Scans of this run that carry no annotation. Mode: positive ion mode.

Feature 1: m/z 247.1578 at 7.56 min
123.0840:9 123.9664:8 124.0844:100 125.0866:6 148.0867:16 165.9781:5 166.0962:9 207.1239:6 212.1436:8

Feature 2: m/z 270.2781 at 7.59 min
177.1648:7 185.0723:3 209.1066:8 219.9090:5 228.9040:4 268.2516:3 270.2749:100

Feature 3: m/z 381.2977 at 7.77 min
129.1017:6 151.9833:6 198.0880:11 210.0887:7 226.9895:4 316.8498:13 337.1918:7 339.3521:6 358.8790:5 381.2952:100

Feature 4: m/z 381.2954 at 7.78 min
162.9028:8 186.2200:9 245.2249:11 267.0107:10 292.8678:9 319.2503:7 335.2807:8 338.3408:11 379.1759:9 381.2980:100

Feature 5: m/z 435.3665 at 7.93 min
95.0841:11 98.9816:100 109.0971:6 180.9725:7 213.0037:5 219.0307:7 267.1039:9 289.2432:5 337.8413:5

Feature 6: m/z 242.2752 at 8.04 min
85.0996:100 91.0539:18 98.1028:16 145.9817:18 226.1792:20

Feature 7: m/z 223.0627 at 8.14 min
121.0975:22 123.1180:37 149.1273:75 156.9777:30 163.1451:24 177.9533:20 190.9974:28 209.0173:45 210.0112:28 223.0603:100

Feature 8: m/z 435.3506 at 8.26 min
98.9822:100 116.9918:8 194.9973:5 214.9861:6 228.2003:4 433.3071:12

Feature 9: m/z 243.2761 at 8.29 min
85.1000:100 161.0955:30 185.1479:23 232.9044:27

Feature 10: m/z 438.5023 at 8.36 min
80.9503:7 98.9824:100 113.1321:11 133.0851:7 188.1518:7 379.2014:7 415.8055:8 436.3497:7 436.4162:9 438.5009:38

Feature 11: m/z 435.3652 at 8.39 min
89.0623:5 98.9825:100 116.9954:6 117.0492:4 213.0057:7 267.1673:5 295.1827:5 433.2935:11

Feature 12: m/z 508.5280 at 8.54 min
87.0400:21 175.1262:18 200.1408:18 256.2617:100 258.2721:19 284.2931:48 365.9751:26 505.3305:28 505.6181:20 506.4523:25

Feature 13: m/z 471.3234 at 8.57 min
190.8981:7 203.1756:8 239.1471:7 468.3055:7 469.3176:16 469.3824:16 469.5113:8 471.3267:100

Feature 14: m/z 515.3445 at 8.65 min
98.9803:51 137.1074:59 175.1157:47 190.8957:58 247.1499:44 283.2691:100 302.6736:47 503.2011:69 512.4534:46 512.4908:81

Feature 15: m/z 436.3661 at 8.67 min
85.0999:5 98.9823:100 116.9921:12 198.9691:5 267.1747:5

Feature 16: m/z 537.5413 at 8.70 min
109.0860:11 281.2950:14 282.2780:100 282.3497:13 283.2857:26 299.0630:29 299.2970:14 355.0710:13 520.4982:14 535.5884:19

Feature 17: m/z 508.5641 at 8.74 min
89.0542:36 167.0671:20 168.1121:23 215.1659:25 241.0145:35 242.2290:25 256.2598:100 284.2864:34 491.5049:23 506.3355:28

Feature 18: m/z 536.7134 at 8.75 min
117.0867:22 175.1290:27 186.1208:14 215.1495:17 281.2900:21 282.2786:100 283.2874:17 299.3144:13 300.2724:13 534.5642:19

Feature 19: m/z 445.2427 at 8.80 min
133.0624:11 181.9455:11 221.1129:10 227.1375:13 243.0582:10 332.2480:10 429.0951:10 429.4828:11 443.3164:21 445.2386:100

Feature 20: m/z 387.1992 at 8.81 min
85.0979:9 185.1405:9 209.0602:6 220.9855:7 247.1700:7 385.1104:7 385.2509:28 385.2975:18 385.3423:12 387.1977:100

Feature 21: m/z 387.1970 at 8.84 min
85.0983:8 95.0863:10 161.0938:6 201.1060:7 225.0399:7 322.3242:8 338.3354:8 341.1949:17 385.2542:16 387.1995:100

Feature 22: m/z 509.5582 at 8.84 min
99.0782:25 137.0565:13 217.9166:13 249.7260:16 256.2632:100 257.2676:14 284.2898:21 286.2721:17 331.1700:13 483.4678:15

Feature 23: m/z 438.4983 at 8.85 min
85.0976:14 98.9824:100 116.9907:7 191.1764:5 213.1454:8 379.1580:7 421.3473:6 436.3421:6 436.4754:8 438.5034:94

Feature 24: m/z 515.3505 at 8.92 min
85.0288:45 168.9110:33 256.2567:42 274.2662:40 290.8340:46 327.2952:39 413.2771:40 512.4991:100 513.2932:39 513.3803:53

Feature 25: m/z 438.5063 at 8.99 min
98.9821:67 116.9928:9 119.0040:5 152.1419:5 289.2181:5 339.2672:5 419.1501:5 421.2335:5 436.3549:6 438.4999:100

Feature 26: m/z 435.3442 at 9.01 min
98.9820:100 116.9934:12

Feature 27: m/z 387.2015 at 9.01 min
105.0676:23 118.0834:17 210.1383:12 321.3166:16 339.3447:36 340.3409:17 341.1839:51 385.2586:100 385.3411:19

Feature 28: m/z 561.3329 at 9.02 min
281.2952:15 282.2777:79 283.2827:6 299.2998:9 309.3216:7 310.3100:100 327.3363:13 559.3839:19

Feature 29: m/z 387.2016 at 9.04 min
174.9906:7 283.1451:8 299.1324:8 339.3491:10 340.3419:10 341.1957:21 385.1084:7 385.2501:13 385.3222:13 387.2022:100

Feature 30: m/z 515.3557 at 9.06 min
87.0419:8 111.0793:12 128.0666:13 178.8651:8 181.9416:9 290.8224:8 299.1647:14 495.3496:8 512.5131:11 515.3543:100

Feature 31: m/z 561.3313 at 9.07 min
190.8985:5 281.2955:9 282.2772:96 283.2788:6 299.3036:19 309.3281:9 310.3102:100 311.3125:10 327.3341:9 559.3784:31

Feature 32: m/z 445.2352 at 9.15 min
135.1000:6 140.0379:6 149.0281:7 186.0790:5 293.1601:6 312.1852:5 399.2385:7 427.2136:4 443.3020:23 445.2378:100

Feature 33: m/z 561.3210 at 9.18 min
281.2887:13 282.2787:97 299.3013:16 309.3251:10 310.2747:4 310.3090:100 327.3339:26 559.3784:38 559.5232:7 561.3270:61

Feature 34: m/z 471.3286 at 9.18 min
141.0911:8 167.0652:7 200.0540:8 215.0349:9 406.2275:8 408.2551:9 419.2392:6 426.2881:12 468.3553:10 471.3309:100

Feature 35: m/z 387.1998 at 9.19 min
101.0784:6 151.1221:6 284.1495:7 296.3074:6 341.1833:10 342.1917:7 385.2475:9 385.2930:11 385.3583:13 387.1991:100

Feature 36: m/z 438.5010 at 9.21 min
98.9575:5 98.9825:60 116.9939:10 158.1287:4 187.1150:6 268.1689:4 270.3191:7 273.1785:5 275.8882:5 438.5027:100

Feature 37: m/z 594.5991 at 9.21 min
87.0424:17 264.2650:39 282.2746:13 292.2956:13 310.3122:100 313.2671:23 327.3357:29 576.5732:28 577.5470:14 594.5976:14

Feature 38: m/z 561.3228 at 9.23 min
183.1338:6 282.2773:53 299.3055:10 310.3089:100 311.3152:12 327.3387:10 515.3153:6 559.3839:51 559.5226:6 561.3264:28

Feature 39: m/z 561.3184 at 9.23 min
282.2770:96 309.3221:13 310.2553:8 310.3083:100 327.3253:10 327.3553:7 516.3220:19 559.3817:91 559.5270:34 561.3250:64

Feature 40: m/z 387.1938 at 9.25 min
92.0548:6 199.1882:6 282.8110:7 283.1534:6 296.1519:6 339.3539:7 341.1914:13 351.3346:6 385.2542:19 387.1965:100

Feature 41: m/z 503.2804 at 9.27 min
139.0572:6 164.0490:7 265.1096:8 350.3129:7 411.1230:7 457.2758:13 458.2144:9 458.2785:8 500.5278:7 503.2861:100

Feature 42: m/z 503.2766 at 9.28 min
137.1339:12 195.1168:7 231.0991:6 333.1263:8 399.2242:8 448.0925:7 457.2725:9 501.3394:44 501.5124:11 503.2839:100

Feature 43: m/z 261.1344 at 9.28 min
163.1463:72 202.0646:100 244.2104:93 259.2810:76

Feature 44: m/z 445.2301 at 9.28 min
139.0702:24 165.0834:20 174.0448:17 283.2682:28 284.1521:23 299.2129:26 399.2373:37 400.2404:51 443.2887:100 443.3280:61

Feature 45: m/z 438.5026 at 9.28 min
80.9692:7 87.0386:15 98.9816:47 218.1956:7 267.1767:6 310.0333:5 325.0985:4 422.3213:6 438.4995:100

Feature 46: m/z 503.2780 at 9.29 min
107.0828:10 109.0979:8 136.0901:9 184.8896:8 185.1003:10 312.2731:10 356.8612:8 457.2752:16 501.3114:10 503.2819:100

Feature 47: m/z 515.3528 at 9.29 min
190.9032:7 208.9061:9 249.1004:6 284.2714:5 307.1073:6 411.2605:5 513.3445:10 513.3895:9 513.5043:16 515.3573:100

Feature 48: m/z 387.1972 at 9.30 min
283.1500:7 290.8052:7 322.3291:5 342.1888:6 385.2542:32 385.2969:7 387.2003:100

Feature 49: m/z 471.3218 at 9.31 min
133.0846:76 137.1254:95 170.0342:100 201.1209:84 206.1517:59 241.2337:51 271.1210:62 331.1477:95 423.3199:62 469.2776:54

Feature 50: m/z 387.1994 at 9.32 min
111.1112:6 133.0962:6 284.1509:7 299.1434:6 322.3121:6 341.1889:10 342.2022:8 385.2454:23 385.3224:6 387.2004:100

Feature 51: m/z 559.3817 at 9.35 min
137.1314:9 290.8261:11 330.9800:9 376.0498:11 515.3212:9 541.4221:11 556.5309:25 557.4922:11 557.5839:11 559.3862:100

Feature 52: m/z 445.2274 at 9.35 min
159.1133:25 188.0335:28 223.0538:28 298.3075:23 358.1805:23 399.2276:51 442.4084:24 443.2505:24 443.2979:85 443.3371:100

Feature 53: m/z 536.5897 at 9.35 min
143.0986:12 265.2492:18 279.2353:10 281.2931:12 282.2790:100 283.2790:40 299.3031:32 310.3044:11 534.5606:10 534.6374:13

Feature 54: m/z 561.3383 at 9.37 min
281.2952:32 282.2801:31 299.2977:17 307.3062:14 309.3228:23 310.2612:14 310.3086:71 443.2616:11 536.8915:13 559.3889:100

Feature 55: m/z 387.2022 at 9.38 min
171.1218:20 198.9892:19 282.2501:17 322.2768:21 339.3615:21 340.3395:29 341.1948:55 342.7628:19 369.3497:21 385.2506:100

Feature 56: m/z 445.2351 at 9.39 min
107.0867:14 115.0695:16 333.1117:16 399.2208:36 400.2506:19 442.3364:18 443.2057:19 443.2926:28 443.3361:100 443.4012:15

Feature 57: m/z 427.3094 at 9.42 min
81.0655:6 165.0841:9 192.0800:8 205.1174:8 251.2191:7 309.2022:6 395.1451:7 425.2758:5 427.3031:100

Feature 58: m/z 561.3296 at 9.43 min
271.1464:8 281.2922:7 282.2775:25 310.3129:26 327.3348:9 336.3284:7 515.3199:15 559.3817:100 559.5068:23 561.3232:74

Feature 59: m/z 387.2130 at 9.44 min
111.1152:9 126.0952:13 217.0843:10 283.1783:10 295.2296:9 335.1020:8 341.1888:17 385.2122:15 385.2545:100 385.2942:61

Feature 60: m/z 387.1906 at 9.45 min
77.0014:16 97.0617:12 331.3287:10 339.1419:11 339.2114:8 339.3470:30 341.1929:33 385.2535:100

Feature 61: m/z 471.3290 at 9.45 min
301.0560:5 337.2301:7 366.4023:7 409.1909:6 426.2932:6 427.2496:4 468.4293:6 469.3567:7 469.4028:6 471.3297:100

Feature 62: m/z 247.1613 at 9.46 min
107.0583:8 120.9832:7 124.0844:100 125.0676:8 206.1391:6 217.1240:7 228.9677:6 232.0394:5 247.1626:7

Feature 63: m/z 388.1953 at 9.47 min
80.9451:21 166.0893:20 207.2168:23 281.0494:20 313.1432:28 341.1901:45 341.2876:23 371.2322:22 386.2548:36 388.1971:100

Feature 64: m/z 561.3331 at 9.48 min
282.2782:21 310.3104:15 323.1399:5 515.3157:7 545.5106:5 558.3663:5 559.3094:8 559.3817:56 559.5206:18 561.3257:100

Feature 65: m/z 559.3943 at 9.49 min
87.0405:92 239.2518:65 319.1059:45 357.2050:79 377.1634:55 469.3152:63 515.3263:73 533.3221:48 556.3710:100 557.3897:61

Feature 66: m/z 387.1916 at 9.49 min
127.0710:5 135.1147:5 249.0757:6 331.3410:8 338.3486:6 341.1885:6 369.2373:6 384.1693:5 385.2589:52 387.1960:100

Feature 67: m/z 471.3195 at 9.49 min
124.0799:32 136.0618:39 142.9378:54 153.8812:41 212.0904:42 262.1050:49 273.2362:46 468.3683:68 469.1559:61 469.3225:100

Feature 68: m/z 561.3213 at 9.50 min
282.2751:15 310.3144:19 323.2146:6 413.3949:6 515.3170:13 559.2827:6 559.3857:93 559.5103:28 559.6431:6 561.3252:100

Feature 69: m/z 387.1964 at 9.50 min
164.9177:6 171.1183:7 176.1181:5 221.1062:8 225.9533:6 254.9248:8 338.3511:7 341.1895:31 385.2613:13 387.1993:100

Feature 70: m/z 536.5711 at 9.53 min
161.1319:10 251.9952:8 256.2693:8 281.2956:19 282.2779:100 283.2832:15 284.2969:13 299.3047:15 300.3086:13 479.3430:16

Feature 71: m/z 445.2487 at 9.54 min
127.0332:20 159.0770:18 166.0669:25 283.1537:20 327.1345:16 419.3420:16 429.1082:24 443.2914:60 443.3357:100 443.4203:20

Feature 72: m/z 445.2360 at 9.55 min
116.0694:5 176.1032:4 275.1770:5 277.9711:4 353.2305:5 371.2415:5 399.2378:4 443.2982:25 443.3373:25 445.2388:100

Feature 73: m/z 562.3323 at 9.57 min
282.2778:42 310.3095:60 311.1427:11 515.3216:19 559.3359:14 559.3794:100 559.5151:34 560.3798:28 560.5250:14 562.3306:25

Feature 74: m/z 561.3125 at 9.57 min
111.1162:6 133.0803:8 185.1174:8 282.2761:21 283.2592:7 515.3237:9 522.8279:7 559.3817:100 559.5185:27 561.3196:62

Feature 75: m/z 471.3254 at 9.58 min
220.1278:7 240.1435:5 381.8076:7 419.2342:4 427.2644:10 433.3321:4 465.2166:4 469.3163:7 471.3262:100

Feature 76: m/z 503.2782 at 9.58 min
107.9652:7 147.1003:4 175.1299:4 339.2519:5 437.2175:8 457.2841:10 458.2803:8 501.3355:10 501.3858:8 503.2826:100

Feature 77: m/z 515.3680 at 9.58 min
87.0554:68 252.2663:64 256.2596:82 272.2294:61 274.7955:59 467.3916:73 501.1846:100 512.5254:80 513.3807:70 513.5065:64

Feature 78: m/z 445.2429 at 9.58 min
207.0735:5 257.1359:5 275.0034:5 357.1916:7 399.2354:26 407.1982:6 413.1092:7 443.2939:24 443.3337:25 445.2419:100

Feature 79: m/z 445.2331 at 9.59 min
80.9474:11 93.0693:9 333.0939:8 341.1858:10 342.1896:13 399.2314:19 443.2167:8 443.2961:31 443.3326:35 445.2395:100

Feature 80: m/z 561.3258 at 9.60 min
105.1254:8 128.1047:7 281.3026:7 327.3259:7 513.3411:11 515.3195:11 558.3354:8 559.3782:100 559.5179:17 561.3256:87

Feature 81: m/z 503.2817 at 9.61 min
93.0303:9 136.1073:8 164.0344:9 333.1646:8 379.3275:6 441.3271:8 457.2835:24 492.0228:6 501.3439:15 503.2843:100

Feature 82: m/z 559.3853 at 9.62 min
87.0425:11 148.1068:8 344.7708:8 345.0079:8 410.4383:8 515.3167:8 556.3658:18 556.5283:11 556.6052:9 559.3797:100

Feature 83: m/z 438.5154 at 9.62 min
98.9806:100 203.1355:30 221.7532:22 227.1984:66 239.1497:23 259.1255:39 292.1529:26 313.0153:47 393.3311:32 395.7473:39

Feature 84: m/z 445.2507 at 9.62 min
80.9484:29 176.0638:21 263.0029:32 273.1611:23 279.1570:23 331.7333:27 399.2286:44 400.2379:36 443.1376:25 443.3176:100

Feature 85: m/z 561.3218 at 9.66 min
124.0833:10 282.2776:28 309.3314:11 310.3105:8 457.2883:13 515.3197:16 525.8416:8 559.3790:92 559.5168:21 561.3253:100

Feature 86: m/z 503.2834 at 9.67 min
205.0829:5 218.8618:6 284.8125:4 409.4612:5 457.2231:4 457.2625:7 458.3202:6 459.2881:4 501.3623:10 503.2803:100

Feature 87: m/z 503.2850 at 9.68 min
99.0807:8 201.1609:7 227.2053:5 254.2442:5 353.2237:6 457.2655:6 459.2108:5 501.3244:15 501.3629:19 503.2819:100

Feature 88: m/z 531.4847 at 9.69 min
158.1262:11 208.9069:11 361.0052:8 361.9160:8 362.0642:7 413.3218:8 487.1546:8 513.5308:7 523.3852:8 531.4895:100

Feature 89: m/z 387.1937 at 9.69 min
80.9446:4 122.1028:5 158.9608:4 231.0833:5 281.1141:5 339.3344:4 341.1942:17 371.2296:5 385.2712:9 387.1983:100

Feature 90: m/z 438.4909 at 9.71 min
99.9853:93 158.9600:65 227.2028:100 251.2059:60 297.1259:65 301.1455:37 343.2222:56 381.2206:37 410.8743:74 436.7092:40

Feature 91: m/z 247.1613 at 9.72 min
90.9746:6 107.0584:5 124.0845:100 125.0885:9 148.0824:4 187.0746:7 189.1107:12 190.0979:5 247.1624:23

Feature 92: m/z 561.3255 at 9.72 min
125.1279:5 282.2750:10 283.2643:5 310.3025:11 503.3283:5 516.3218:6 558.3582:6 559.3757:62 559.5155:26 561.3219:100

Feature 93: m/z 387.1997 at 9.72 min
169.0800:6 220.1180:5 280.9232:9 283.1439:11 341.1009:4 341.1969:15 371.2185:4 385.2504:28 385.2924:6 387.1958:100

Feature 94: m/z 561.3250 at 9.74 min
282.2786:13 283.2694:10 310.3199:8 333.1716:9 493.2542:6 503.2740:10 515.3275:10 559.3793:100 559.5189:41 561.3243:91

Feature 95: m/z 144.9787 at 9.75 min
121.9642:100 123.9668:8 131.9597:25 144.9781:40

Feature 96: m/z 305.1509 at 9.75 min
201.1321:88 227.1215:100 303.3145:96

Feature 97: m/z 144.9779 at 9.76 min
121.9633:100 131.9588:13 144.9802:38

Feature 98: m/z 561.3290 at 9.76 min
282.2827:10 309.3259:7 310.3040:6 411.2679:9 469.3139:7 470.1821:8 515.3362:6 559.3779:49 559.5189:15 561.3208:100

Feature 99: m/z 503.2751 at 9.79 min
371.2308:59 443.3445:94 478.8176:100 486.1358:56 500.3401:50 500.5053:72 501.2787:56 501.3230:91

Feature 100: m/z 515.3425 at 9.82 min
155.0321:45 250.8160:38 324.1176:41 388.0995:31 469.3116:51 508.4133:45 512.3770:34 512.5109:70 513.3455:100 513.4947:44

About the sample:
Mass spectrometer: maXis
Study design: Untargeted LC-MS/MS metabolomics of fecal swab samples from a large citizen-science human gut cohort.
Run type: blank
Project: AmericanGut3K dataset
